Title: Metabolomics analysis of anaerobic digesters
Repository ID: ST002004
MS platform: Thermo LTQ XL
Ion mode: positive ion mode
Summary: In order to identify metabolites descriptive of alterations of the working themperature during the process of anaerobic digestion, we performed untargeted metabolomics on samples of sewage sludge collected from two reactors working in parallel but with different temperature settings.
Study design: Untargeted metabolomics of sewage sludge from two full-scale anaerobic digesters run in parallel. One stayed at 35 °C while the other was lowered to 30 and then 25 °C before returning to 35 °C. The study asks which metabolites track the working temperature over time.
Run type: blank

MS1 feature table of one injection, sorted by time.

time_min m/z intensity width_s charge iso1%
0.48 302.305 6.6e3 26 - -
0.48 435.250 5.4e3 21 - -
0.48 380.337 4.7e3 20 - -
0.50 286.129 5.8e3 11 - -
0.50 113.045 4.9e3 22 - -
0.51 165.113 1.4e4 8 - -
0.51 326.068 1.2e4 16 - -
0.51 377.326 7.4e3 12 - -
0.51 95.060 5.2e3 51 - -
0.55 427.377 3.0e4 6 1 25
0.55 371.101 1.8e4 6 - -
0.55 554.175 1.4e4 4 - -
0.55 288.117 9.1e3 7 - -
0.55 628.194 8.3e3 6 - -
0.55 146.093 5.0e3 9 - -
0.55 95.024 4.7e3 19 - -
0.56 445.120 7.0e3 8 - -
0.56 82.052 5.6e3 10 - -
0.58 59.061 4.5e3 12 - -
0.59 277.128 1.5e4 5 - -
0.59 267.172 1.1e4 12 - -
0.59 315.084 6.6e3 5 - -
0.61 164.110 2.3e5 7 - -
0.61 83.060 2.4e4 34 - -
0.61 338.342 1.3e4 5 - -
0.61 226.180 7.2e3 7 - -
0.61 212.821 5.6e3 6 - -
0.62 104.992 2.1e4 5 - -
0.62 80.948 5.8e3 13 - -
0.62 336.311 5.3e3 19 - -
0.62 163.133 5.2e3 6 - -
0.62 354.285 5.1e3 20 - -
0.62 112.050 5.1e3 22 - -
0.62 158.153 4.7e3 27 - -
0.64 60.044 3.4e5 3 - -
0.64 296.258 6.2e3 8 - -
0.64 249.206 5.6e3 10 - -
0.64 194.854 5.4e3 17 - -
0.64 210.993 5.0e3 13 - -
0.65 368.028 6.6e3 17 - -
0.65 82.052 6.0e3 9 - -
0.65 459.353 4.6e3 7 - -
0.67 60.044 3.0e5 6 - -
0.67 235.154 7.4e3 9 - -
0.69 228.196 4.0e4 7 1 18
0.69 104.992 1.7e4 9 - -
0.70 164.110 2.3e5 7 1 5
0.70 81.988 5.2e4 21 - -
0.70 255.206 1.2e4 5 - -
0.70 452.394 8.9e3 12 - -
0.70 206.024 7.9e3 13 - -
0.70 214.180 6.2e3 5 - -
0.72 88.075 2.9e5 8 1 3
0.72 207.159 2.4e4 6 - -
0.72 438.378 1.9e4 10 1 29
0.72 408.368 5.6e3 28 - -
0.72 61.047 5.1e3 21 - -
0.73 325.073 1.6e4 19 - -
0.73 424.363 1.1e4 6 - -
0.73 288.118 8.1e3 18 - -
0.73 224.185 7.0e3 6 - -
0.73 391.224 6.1e3 14 - -
0.76 502.373 6.6e4 6 1 22
0.76 523.302 1.1e4 8 - -
0.78 482.404 3.6e4 4 - -
0.78 496.420 1.8e4 3 - -
0.78 172.133 8.8e3 10 - -
0.79 546.399 1.1e5 4 1 27
0.79 251.185 7.3e4 4 - -
0.79 526.431 4.4e4 3 - -
0.79 273.167 1.9e4 5 - -
0.79 468.388 1.8e4 4 - -
0.79 83.060 1.6e4 8 - -
0.79 286.107 1.4e4 22 - -
0.79 143.081 1.3e4 6 - -
0.79 166.097 7.7e3 13 - -
0.81 284.222 1.1e5 3 - -
0.81 590.425 8.3e4 3 1 24
0.81 634.452 3.6e4 3 - -
0.81 193.143 3.1e4 5 - -
0.81 114.091 2.9e4 10 - -
0.81 244.190 2.9e4 5 - -
0.81 570.456 2.7e4 5 - -
0.81 512.415 2.7e4 4 - -
0.81 286.108 2.2e4 6 - -
0.81 268.103 2.2e4 41 - -
0.81 325.073 2.0e4 6 - -
0.81 96.921 1.8e4 6 - -
0.81 567.328 1.7e4 5 - -
0.81 79.991 7.7e3 8 - -
0.83 165.109 8.0e4 8 1 4
0.83 302.244 2.5e4 3 - -
0.83 344.167 1.2e4 8 - -
0.83 178.125 8.1e3 8 - -
0.83 419.276 6.6e3 38 - -
0.83 300.202 5.5e3 10 - -
0.84 118.086 6.6e4 11 - -
0.84 246.206 3.8e4 12 1 22
0.84 170.128 1.2e4 8 - -
0.84 274.237 6.6e3 6 - -
